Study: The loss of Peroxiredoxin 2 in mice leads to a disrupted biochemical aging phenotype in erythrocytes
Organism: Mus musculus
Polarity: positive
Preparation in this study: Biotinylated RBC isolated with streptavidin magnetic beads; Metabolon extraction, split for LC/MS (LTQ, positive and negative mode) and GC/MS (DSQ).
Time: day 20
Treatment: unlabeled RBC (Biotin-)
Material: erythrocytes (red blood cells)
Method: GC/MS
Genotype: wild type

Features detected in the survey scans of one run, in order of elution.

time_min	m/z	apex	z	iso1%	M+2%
8.39	314.2	7.1e4	-	-	-
8.39	292.1	7.1e4	-	-	-
8.39	75.0	1.5e5	-	-	-
8.39	143.0	1.1e5	1	16	-
8.39	74.1	9.6e4	-	-	-
8.39	209.1	7.6e4	-	-	-
8.39	205.9	6.1e4	-	-	-
8.40	100.1	6.4e4	-	-	-
8.40	103.2	6.1e4	-	-	-
8.40	114.5	1.1e5	-	-	-
8.40	72.2	8.6e4	-	-	-
8.40	148.0	7.3e4	-	-	-
8.43	209.1	9.3e4	-	-	-
8.43	76.4	6.4e4	-	-	-
8.43	208.2	1.3e5	-	-	-
8.44	133.2	7.6e4	-	-	-
8.45	206.6	1.4e5	-	-	-
8.46	146.2	1.1e5	-	-	-
8.46	281.1	1.0e5	-	-	-
8.48	259.9	1.7e5	-	-	-
8.48	69.1	8.4e4	-	-	-
8.49	260.4	1.3e5	-	-	-
8.49	193.1	7.5e4	-	-	-
8.51	191.1	7.0e4	-	-	-
8.52	148.2	9.4e4	-	-	-
8.52	214.2	6.7e4	-	-	-
8.52	133.2	6.1e4	-	-	-
8.52	146.6	7.7e4	-	-	-
8.53	299.2	1.1e5	1	16	-
8.54	281.2	9.2e4	-	-	-
8.54	96.1	6.4e4	-	-	-
8.58	74.1	8.7e4	-	-	-
8.67	210.1	7.0e4	-	-	-
8.67	66.0	6.1e4	-	-	-
8.67	369.2	1.6e5	-	-	-
8.67	299.3	1.2e5	1	29	-
8.67	370.1	6.5e4	-	-	-
8.67	299.0	1.2e5	1	30	-
8.67	281.1	1.0e5	-	-	-
8.67	217.2	9.5e4	-	-	-
8.68	133.1	1.1e5	-	-	-
8.68	74.3	9.0e4	-	-	-
8.68	193.1	6.1e4	-	-	-
8.69	72.3	1.1e5	-	-	-
8.70	212.1	1.4e5	-	-	-
8.70	211.1	1.4e5	-	-	-
8.70	209.2	7.0e4	-	-	-
8.70	59.1	6.2e4	-	-	-
8.71	146.6	1.3e5	-	-	-
8.71	191.0	1.2e5	-	-	-
8.72	75.5	6.9e4	-	-	-
8.72	146.1	8.1e4	-	-	-
8.74	280.7	8.1e4	-	-	-
8.74	59.1	6.5e4	-	-	-
8.75	149.1	7.9e4	-	-	-
8.76	221.1	9.6e4	-	-	-
8.77	69.0	8.8e4	-	-	-
8.77	355.1	7.0e4	1	36	-
8.78	206.5	1.1e5	-	-	-
8.80	146.3	1.1e5	-	-	-
8.80	59.1	9.3e4	1	10	-
8.80	115.0	6.4e4	-	-	-
8.80	143.1	1.6e5	-	-	-
8.80	99.8	7.6e4	-	-	-
8.80	143.9	6.9e4	-	-	-
8.80	204.3	6.8e4	-	-	-
8.81	66.2	9.0e4	-	-	-
8.81	216.1	6.7e4	-	-	-
8.83	129.1	1.5e5	-	-	-
8.83	348.2	1.1e5	-	-	-
8.83	130.2	1.1e5	-	-	-
8.83	218.2	1.1e5	-	-	-
8.83	204.2	6.8e4	-	-	-
8.83	363.3	6.2e4	-	-	-
8.83	157.5	6.2e4	-	-	-
8.83	230.2	1.7e5	1	24	-
8.83	84.1	1.7e5	-	-	-
8.83	56.1	1.3e5	-	-	-
8.83	59.1	1.2e5	-	-	-
8.83	100.1	1.2e5	-	-	-
8.83	140.2	1.2e5	-	-	-
8.83	244.2	1.0e5	-	-	-
8.83	221.2	9.0e4	-	-	-
8.83	132.1	7.9e4	-	-	-
8.83	127.3	7.2e4	-	-	-
8.83	131.2	6.3e4	-	-	-
8.83	55.3	6.1e4	-	-	-
8.83	158.3	6.1e4	-	-	-
8.84	133.2	1.6e5	1	16	-
8.84	355.1	9.4e4	-	-	-
8.84	96.2	6.8e4	-	-	-
8.84	77.0	1.4e5	-	-	-
8.84	267.1	7.7e4	-	-	-
8.85	86.1	6.2e4	-	-	-
8.85	191.2	7.2e4	-	-	-
8.87	257.4	6.7e4	-	-	-
8.88	188.2	9.9e4	-	-	-
8.88	206.5	9.1e4	-	-	-
8.88	216.2	6.9e4	-	-	-
8.90	86.1	7.9e4	-	-	-
